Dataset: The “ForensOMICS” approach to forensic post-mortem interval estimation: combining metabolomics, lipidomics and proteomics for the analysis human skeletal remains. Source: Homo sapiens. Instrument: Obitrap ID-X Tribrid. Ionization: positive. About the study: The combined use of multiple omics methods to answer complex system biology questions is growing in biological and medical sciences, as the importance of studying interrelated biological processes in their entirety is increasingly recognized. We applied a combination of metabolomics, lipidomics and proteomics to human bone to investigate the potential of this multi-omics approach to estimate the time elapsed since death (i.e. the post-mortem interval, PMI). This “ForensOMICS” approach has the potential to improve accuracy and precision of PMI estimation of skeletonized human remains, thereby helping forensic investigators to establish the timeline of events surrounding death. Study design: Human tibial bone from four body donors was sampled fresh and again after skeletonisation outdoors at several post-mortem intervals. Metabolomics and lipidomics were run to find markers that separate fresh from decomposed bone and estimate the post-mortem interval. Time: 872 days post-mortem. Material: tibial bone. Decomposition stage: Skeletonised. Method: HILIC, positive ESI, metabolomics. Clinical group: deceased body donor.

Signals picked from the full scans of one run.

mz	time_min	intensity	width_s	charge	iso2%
198.0731	3.35	7.9e4	4	-	-
185.0914	3.35	7.7e4	6	-	-
187.1257	3.35	7.2e4	26	-	-
186.0755	3.35	7.1e4	5	-	-
116.0702	3.35	6.8e4	5	-	-
246.2056	3.35	6.7e4	6	-	-
370.2583	3.35	6.6e4	32	-	-
270.1539	3.35	6.3e4	3	-	-
397.2802	3.35	6.3e4	6	-	-
363.2635	3.35	5.9e4	6	-	-
360.2739	3.35	5.1e4	10	-	-
156.1126	3.35	5.0e4	4	-	-
172.1520	3.35	4.9e4	6	-	-
162.0544	3.35	4.9e4	10	-	-
641.7753	3.35	4.7e4	4	-	-
200.1275	3.35	4.7e4	5	-	-
288.2524	3.35	3.9e4	8	-	-
469.2911	3.35	3.8e4	23	-	-
258.2055	3.36	1.3e5	4	-	-
573.1881	3.36	4.7e4	3	-	-
152.0701	3.36	3.9e4	16	-	-
142.1221	3.38	9.3e4	5	-	-
612.7590	3.38	6.2e4	14	-	-
231.0831	3.39	3.7e5	6	1	-
182.0806	3.39	1.3e5	6	-	-
611.3861	3.39	4.8e4	9	-	-
740.4618	3.39	4.0e4	12	-	-
311.2207	3.40	1.2e5	18	1	-
209.1013	3.40	9.0e4	6	-	-
539.7169	3.40	4.7e4	3	-	-
268.0894	3.40	4.2e4	4	-	-
800.5581	3.40	4.2e4	19	-	-
414.2844	3.40	4.0e4	5	-	-
136.1116	3.41	2.6e5	4	1	-
102.1273	3.41	1.5e5	5	-	-
332.2421	3.41	1.3e5	6	-	-
283.2007	3.41	1.2e5	6	-	-
254.1589	3.41	7.5e4	5	-	-
138.0545	3.41	5.4e4	8	-	-
167.1173	3.41	4.5e4	6	-	-
194.0805	3.41	4.1e4	8	-	-
672.4080	3.41	3.9e4	10	-	-
636.4444	3.42	5.3e4	21	-	-
228.1334	3.43	3.9e4	4	-	-
231.1694	3.44	8.9e4	3	-	-
888.1093	3.44	4.2e4	8	-	-
259.0680	3.44	4.1e4	6	-	-
300.2159	3.44	4.1e4	15	-	-
380.3368	3.44	3.8e4	20	-	-
121.0389	3.45	2.3e5	2	-	-
227.1745	3.45	1.2e5	6	-	-
493.9835	3.45	7.7e4	3	-	-
213.1227	3.45	6.7e4	14	-	-
138.0657	3.45	4.0e4	17	-	-
174.0543	3.46	1.6e5	5	-	-
173.4588	3.46	1.5e5	5	-	-
146.0806	3.46	1.3e5	20	-	-
294.1414	3.46	1.0e5	5	-	-
272.1595	3.46	8.9e4	5	-	-
328.1492	3.46	6.8e4	6	-	-
524.7073	3.46	6.6e4	17	-	-
139.0860	3.46	5.7e4	3	-	-
131.0809	3.46	5.6e4	4	-	-
266.1105	3.46	4.0e4	6	-	-
118.1221	3.47	3.5e5	4	-	-
146.1534	3.47	9.9e4	5	-	-
210.0842	3.48	1.8e5	4	-	-
624.9554	3.48	3.8e4	27	-	-
169.0577	3.49	2.0e5	5	-	-
453.3429	3.49	6.7e4	4	-	-
147.0759	3.49	5.3e4	5	-	-
486.2335	3.49	4.4e4	6	-	-
302.1337	3.50	1.2e5	6	-	-
102.0545	3.50	9.9e4	5	-	-
140.0467	3.50	9.1e4	6	-	-
282.1439	3.50	8.3e4	5	-	-
583.0739	3.50	7.8e4	15	-	-
536.4020	3.50	7.1e4	24	-	-
265.1172	3.50	6.6e4	5	-	-
597.7492	3.50	6.5e4	7	-	-
374.2897	3.50	5.8e4	20	-	-
866.0958	3.50	5.5e4	4	2	-
583.7436	3.50	5.4e4	6	-	-
321.1525	3.50	4.8e4	4	-	-
713.0074	3.50	4.5e4	7	-	-
965.7149	3.50	4.3e4	36	-	-
641.5376	3.50	4.3e4	16	-	-
760.4608	3.50	4.1e4	34	-	-
525.0417	3.50	4.0e4	6	-	-
198.1482	3.50	3.9e4	5	-	-
353.2063	3.51	4.8e4	7	-	-
324.1157	3.52	1.0e5	6	-	-
139.0573	3.52	6.2e4	4	-	-
227.1018	3.52	6.1e4	5	-	-
668.9816	3.52	3.9e4	24	-	-
214.1795	3.53	3.0e5	6	1	-
173.4612	3.53	1.8e5	4	-	-
188.1639	3.53	1.7e5	6	-	-
338.1952	3.53	8.1e4	6	-	-
651.1191	3.53	7.3e4	2	-	-
180.1376	3.53	5.7e4	5	-	-
272.2212	3.53	5.3e4	7	-	-
611.0519	3.53	4.7e4	5	-	-
690.9943	3.53	4.5e4	26	-	-
278.1126	3.53	4.5e4	5	-	-
130.1616	3.53	4.4e4	9	-	-
223.1434	3.53	4.1e4	5	-	-
708.5094	3.53	4.0e4	6	-	-
199.1070	3.53	3.9e4	10	-	-
642.1098	3.53	3.8e4	4	-	-
278.1742	3.54	6.8e4	5	-	-
111.0912	3.56	6.0e4	14	-	-
467.8019	3.56	4.3e4	10	-	-
266.1742	3.56	4.3e4	5	-	-
247.1434	3.57	5.1e4	6	-	-
295.1368	3.58	1.2e5	6	-	-
256.1284	3.58	1.1e5	6	-	-
206.1017	3.58	6.3e4	5	-	-
633.8109	3.58	6.1e4	3	-	-
383.2650	3.58	5.3e4	8	-	-
462.3055	3.58	5.2e4	5	-	-
651.4543	3.58	4.5e4	34	-	-
187.0571	3.59	1.7e5	4	-	-
171.0759	3.59	6.9e4	4	-	-
315.2270	3.59	4.0e4	6	-	-
180.9900	3.60	1.1e5	5	-	-
116.1065	3.60	5.0e4	4	-	-
382.2222	3.60	3.8e4	10	-	-
173.4593	3.61	2.1e5	3	-	-
139.1225	3.61	1.8e5	5	-	-
215.1747	3.61	1.6e5	5	-	-
246.1692	3.61	1.4e5	8	-	-
122.0960	3.61	1.3e5	5	-	-
322.2004	3.61	1.2e5	6	-	-
237.0839	3.61	8.1e4	4	-	-
284.1961	3.61	7.6e4	4	-	-
338.9913	3.61	6.7e4	4	-	-
423.2741	3.61	5.6e4	14	-	-
457.3268	3.61	5.5e4	7	-	-
841.5206	3.61	5.1e4	8	-	-
317.0092	3.61	5.0e4	4	-	-
314.1700	3.61	4.9e4	9	-	-
119.0157	3.61	4.8e4	5	-	-
614.4821	3.61	4.8e4	4	-	-
137.0262	3.61	4.7e4	3	-	-
164.0735	3.61	4.7e4	3	-	-
235.9428	3.61	4.7e4	3	-	-
156.1378	3.61	4.3e4	10	-	-
274.2731	3.61	4.2e4	15	-	-
273.2163	3.61	4.2e4	6	-	-
553.4857	3.61	3.8e4	9	-	-
215.1019	3.62	6.1e4	5	-	-
665.7947	3.64	4.5e4	21	-	-
150.0578	3.64	3.9e4	6	-	-
224.1274	3.65	1.6e5	5	-	-
326.2527	3.65	1.2e5	2	-	-
370.2796	3.65	1.0e5	2	-	-
414.3054	3.65	7.6e4	4	-	-
458.3310	3.65	7.5e4	3	-	-
514.3894	3.65	7.5e4	3	-	-
229.1176	3.65	7.4e4	5	-	-
464.4299	3.65	7.1e4	9	-	-
186.0754	3.65	6.3e4	8	-	-
539.7169	3.65	5.7e4	5	-	-
627.4346	3.65	5.4e4	22	-	-
327.3806	3.65	5.2e4	10	-	-
502.3576	3.65	5.1e4	3	-	-
300.2159	3.65	5.0e4	9	-	-
738.5434	3.65	4.9e4	2	-	-
804.4870	3.65	4.8e4	18	-	-
385.3787	3.65	4.7e4	3	-	-
140.0701	3.65	4.7e4	6	-	-
420.4043	3.65	4.6e4	31	-	-
562.3414	3.65	4.3e4	7	-	-
130.1617	3.65	4.0e4	6	-	-
316.2219	3.65	3.9e4	3	-	-
297.2164	3.65	1.5e5	5	1	-
750.5562	3.65	1.0e5	6	1	-
567.3599	3.65	7.3e4	3	-	-
299.1705	3.65	6.0e4	7	-	-
282.2267	3.65	5.9e4	4	-	-
386.2758	3.65	4.1e4	4	-	-
291.1906	3.65	4.0e4	3	-	-
324.2159	3.66	4.5e4	11	-	-
554.3918	3.66	3.8e4	16	-	-
513.8167	3.67	8.3e4	5	-	-
573.8482	3.67	8.1e4	3	-	-
205.9615	3.67	4.1e4	4	-	-
564.0706	3.67	3.9e4	5	-	-
226.0679	3.68	6.7e4	6	-	-
144.9816	3.69	3.3e5	27	-	-
188.1275	3.69	2.2e5	6	-	-
300.1545	3.69	9.6e4	6	-	-
208.1325	3.69	6.4e4	16	-	-
332.2421	3.69	6.1e4	6	-	-
606.3680	3.69	4.9e4	5	-	-
508.9931	3.69	4.9e4	9	-	-
280.0959	3.69	4.5e4	64	-	-
469.8614	3.69	4.4e4	6	-	-
231.1332	3.69	4.3e4	4	-	-
393.2093	3.69	4.3e4	15	-	-
437.2346	3.69	4.2e4	3	-	-
844.5838	3.69	4.2e4	18	-	-
628.8798	3.70	6.3e4	4	-	-
202.0856	3.70	4.9e4	6	-	-
230.1744	3.70	3.9e4	5	-	-
187.1435	3.71	5.2e4	5	-	-
572.9319	3.71	4.2e4	31	-	-
322.1365	3.71	4.1e4	6	-	-
285.1548	3.71	4.0e4	6	-	-
217.1540	3.72	8.2e4	5	-	-
105.0693	3.73	1.7e5	2	-	-
252.0947	3.73	7.8e4	5	-	-
141.0654	3.73	7.8e4	6	-	-
201.1592	3.74	2.2e5	5	1	-
157.0967	3.74	1.9e5	5	-	-
115.0862	3.74	6.0e4	7	-	-
244.1285	3.74	5.6e4	5	-	-
196.1050	3.74	5.2e4	5	-	-
197.1279	3.75	6.6e4	7	-	-
253.1285	3.75	5.3e4	6	-	-
286.1390	3.75	4.0e4	5	-	-
594.9449	3.76	4.8e4	20	-	-
510.3258	3.76	4.1e4	5	-	-
128.0702	3.76	3.8e4	5	-	-
901.6227	3.77	7.9e4	9	-	-
349.1828	3.77	6.9e4	3	-	-
636.4450	3.77	6.6e4	9	-	-
567.6941	3.77	4.4e4	9	-	-
641.7756	3.77	3.8e4	4	3	-
122.0960	3.78	3.9e5	5	1	-
173.4619	3.78	1.3e5	4	-	-
150.0770	3.78	5.9e4	5	-	-
118.0647	3.78	5.0e4	4	-	-
202.1796	3.80	1.1e5	6	-	-
267.1698	3.80	5.6e4	5	-	-
258.2057	3.81	1.5e5	6	-	-
186.1232	3.82	5.2e4	5	-	-
143.0810	3.82	4.2e4	6	-	-
137.0453	3.82	4.0e4	5	-	-
184.1075	3.83	2.2e5	6	1	-
166.0970	3.83	9.9e4	6	-	-
443.3110	3.84	1.4e5	10	-	-
369.2493	3.84	9.6e4	8	-	-
198.0789	3.84	8.3e4	4	-	-
651.4549	3.84	5.0e4	6	-	-
339.1909	3.86	1.3e5	6	1	-
288.2525	3.87	2.5e5	6	1	-
231.1333	3.87	1.2e5	5	-	-
370.2081	3.87	7.3e4	9	-	-
253.1151	3.87	4.5e4	6	-	-
142.1222	3.88	8.0e4	5	-	-
644.4072	3.88	3.9e4	8	-	-
506.2597	3.90	4.8e4	5	-	-
309.1524	3.90	4.2e4	6	-	-
837.0889	3.90	3.8e4	7	-	-
182.0806	3.91	9.0e4	8	-	-
218.1743	3.91	6.0e4	5	-	-
213.1591	3.91	5.0e4	8	-	-
180.1013	3.91	4.0e4	9	-	-
201.1227	3.91	3.9e4	7	-	-
665.7953	3.91	3.9e4	6	-	-
548.7262	3.92	1.6e5	6	-	-
344.2424	3.92	1.1e5	11	1	-
209.0913	3.92	7.2e4	4	-	-
569.0677	3.92	5.8e4	8	-	-
815.0751	3.92	5.6e4	8	-	-
183.0758	3.92	5.0e4	6	-	-
200.1023	3.92	4.6e4	5	-	-
334.2214	3.92	4.4e4	3	-	-
244.1284	3.92	4.3e4	6	-	-
627.1000	3.92	3.8e4	19	-	-
245.0946	3.93	1.5e5	4	-	-
146.1170	3.93	5.0e4	4	-	-
269.1964	3.94	3.3e5	5	1	-
222.0842	3.94	2.9e5	4	-	-
421.1688	3.94	2.2e5	4	1	-
392.1902	3.94	1.4e5	10	1	-
399.1868	3.94	1.1e5	5	-	-
174.0867	3.94	8.3e4	5	-	-
251.0995	3.94	5.7e4	7	-	-
152.0701	3.94	5.0e4	7	-	-
181.0965	3.94	4.4e4	7	-	-
583.7430	3.94	4.3e4	10	-	-
331.0013	3.94	4.2e4	24	-	-
296.1211	3.94	3.8e4	11	-	-
177.0240	3.95	6.0e4	6	-	-
115.0497	3.96	2.5e5	4	-	-
366.1746	3.96	1.4e5	5	1	-
327.1653	3.96	1.1e5	5	-	-
133.0603	3.96	7.8e4	5	-	-
386.2534	3.96	6.3e4	10	-	-
378.1760	3.96	4.1e4	6	-	-
344.1922	3.96	4.0e4	8	-	-
113.0705	3.96	3.8e4	5	-	-
267.0763	3.96	3.8e4	3	-	-
159.0759	3.97	1.1e5	5	-	-
144.0803	3.98	2.0e5	5	-	-
230.1743	3.99	8.9e4	6	-	-
396.2234	3.99	4.6e4	6	-	-
266.1104	4.00	1.1e5	5	-	-
250.1155	4.00	4.0e4	4	-	-
130.0857	4.01	2.1e5	2	-	-
201.1592	4.01	1.9e5	5	-	-
621.7686	4.01	1.0e5	5	-	-
173.4617	4.01	8.6e4	4	-	-
228.1335	4.01	6.5e4	7	-	-
424.3628	4.01	6.5e4	5	-	-
302.2318	4.01	6.2e4	4	-	-
722.5082	4.01	5.6e4	19	-	-
690.9948	4.01	5.2e4	19	-	-
602.9421	4.01	4.9e4	6	-	-
837.0874	4.01	4.8e4	7	-	-
388.2683	4.01	4.8e4	13	-	-
103.9552	4.01	4.3e4	50	-	-
269.1851	4.01	3.8e4	10	-	-
226.1179	4.02	9.4e4	10	-	-
607.7624	4.02	6.4e4	9	-	-
627.1002	4.02	5.0e4	5	-	-
946.1508	4.02	4.6e4	7	-	-
596.7109	4.02	4.3e4	25	-	-
510.3254	4.02	4.2e4	7	-	-
644.4075	4.02	4.1e4	7	-	-
167.0731	4.03	3.9e5	5	1	-
274.2005	4.03	3.3e5	5	1	-
505.8900	4.03	2.3e5	66	-	-
113.1069	4.03	1.4e5	4	-	-
577.3652	4.03	1.1e5	18	-	-
225.1227	4.03	7.5e4	5	-	-
820.0109	4.03	6.8e4	6	-	-
732.4588	4.03	6.2e4	3	-	-
393.2094	4.03	5.9e4	10	-	-
757.0336	4.03	5.6e4	8	-	-
865.5949	4.03	5.5e4	4	-	-
287.1745	4.03	5.4e4	5	-	-
844.5843	4.03	5.3e4	5	-	-
624.9562	4.03	5.2e4	8	-	-
708.5098	4.03	5.2e4	20	-	-
583.7429	4.03	5.2e4	5	-	-
553.0195	4.03	5.0e4	23	-	-
713.0080	4.03	4.9e4	17	-	-
255.1809	4.03	4.7e4	3	-	-
784.4884	4.03	4.4e4	4	-	-
653.4120	4.03	4.4e4	12	-	-
492.3765	4.03	4.3e4	6	-	-
936.5646	4.03	4.2e4	9	-	-
108.0804	4.03	4.1e4	5	-	-
584.4719	4.03	4.0e4	16	-	-
131.0891	4.04	7.8e4	3	-	-
158.0241	4.06	9.7e4	2	-	-
126.0548	4.08	3.6e5	6	-	-
203.1384	4.09	5.1e5	6	1	-
144.9816	4.09	3.9e5	119	-	-
173.4599	4.09	2.8e5	2	-	-
158.0241	4.09	2.1e5	3	-	-
555.3118	4.09	1.5e5	3	-	-
552.6847	4.09	1.4e5	3	-	-
567.3600	4.09	1.3e5	3	-	-
368.2408	4.09	1.2e5	14	1	-
866.0954	4.09	8.1e4	6	-	-
508.9930	4.09	7.9e4	5	-	-
514.3888	4.09	7.6e4	3	-	-
257.1851	4.09	7.4e4	3	-	-
646.9686	4.09	7.4e4	4	-	-
192.1377	4.09	7.3e4	20	-	-
568.7332	4.09	7.2e4	7	-	-
598.0836	4.09	7.0e4	10	-	-
464.2988	4.09	6.9e4	9	3	-
600.4657	4.09	5.3e4	8	-	-
311.2067	4.09	5.2e4	3	-	-
776.4832	4.09	4.9e4	12	-	-
945.6487	4.09	4.8e4	10	-	-
350.3258	4.09	4.7e4	13	-	-
274.1388	4.09	4.6e4	3	-	-
261.1301	4.09	4.6e4	10	-	-
832.5029	4.09	4.6e4	9	-	-
519.0412	4.09	4.5e4	7	-	-
124.0389	4.09	4.3e4	43	-	-
217.1048	4.09	4.2e4	6	-	-
494.3181	4.09	4.0e4	14	-	-
906.6966	4.09	3.9e4	16	-	-
101.0593	4.10	2.4e5	4	-	-
161.1045	4.10	2.2e5	4	-	-
114.0545	4.10	1.7e5	5	-	-
860.6638	4.10	1.6e5	45	-	-
949.7177	4.10	1.4e5	3	-	-
304.2989	4.10	1.3e5	68	-	-
438.3782	4.10	1.0e5	24	-	-
153.0630	4.10	1.0e5	5	-	-
622.1030	4.10	1.0e5	8	-	-
128.0814	4.10	9.9e4	4	-	-
616.9576	4.10	9.9e4	3	-	-
371.2271	4.10	9.0e4	4	-	-
593.0867	4.10	8.2e4	10	-	-
666.1294	4.10	7.3e4	3	-	-
161.1146	4.10	7.2e4	4	-	-
680.8047	4.10	6.7e4	11	-	-
892.5386	4.10	6.4e4	4	-	-
800.5583	4.10	6.3e4	4	-	-
888.1081	4.10	6.2e4	8	-	-
